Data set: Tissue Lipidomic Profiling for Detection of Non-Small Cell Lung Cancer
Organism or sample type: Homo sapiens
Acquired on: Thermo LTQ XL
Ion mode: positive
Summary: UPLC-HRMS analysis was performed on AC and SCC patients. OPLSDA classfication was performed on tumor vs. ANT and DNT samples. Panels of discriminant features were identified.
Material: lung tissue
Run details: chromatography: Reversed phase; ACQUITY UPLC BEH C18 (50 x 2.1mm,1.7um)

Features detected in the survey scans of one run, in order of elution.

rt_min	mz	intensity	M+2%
14.54	984.8216	1.7e6	-
14.54	627.5334	1.5e6	-
14.54	675.6459	1.5e6	-
14.54	602.6233	1.3e6	-
14.54	973.8239	1.0e6	-
14.54	740.6567	9.3e5	-
14.54	938.7420	9.3e5	-
14.54	732.6638	7.9e5	-
14.56	960.8189	3.6e6	-
14.56	922.7558	2.8e6	-
14.56	900.7675	1.2e6	-
14.56	639.6184	8.9e5	-
14.56	101.8650	8.6e5	-
14.56	704.6909	7.7e5	-
14.58	959.8079	3.5e6	-
14.58	862.7484	2.8e6	-
14.58	935.8083	2.7e6	-
14.58	722.7132	1.2e6	-
14.58	723.6398	9.9e5	-
14.58	1059.9063	9.8e5	-
14.58	1020.8428	8.4e5	-
14.58	823.7287	8.4e5	-
14.58	1188.8920	8.3e5	-
14.58	766.6518	8.0e5	-
14.60	682.6128	4.8e6	16
14.60	893.7193	3.3e6	-
14.60	686.6424	2.3e6	-
14.60	615.4978	2.1e6	-
14.60	696.6856	1.8e6	-
14.60	544.5452	1.0e6	-
14.60	663.6183	9.7e5	-
14.60	660.6285	8.2e5	-
14.60	666.5866	7.2e5	-
14.62	1006.7830	8.0e6	30
14.62	919.7359	3.8e6	-
14.62	844.6775	1.1e6	-
14.62	743.5750	8.7e5	-
14.62	866.6999	7.8e5	-
14.64	929.7977	2.5e6	-
14.64	812.7294	2.0e6	-
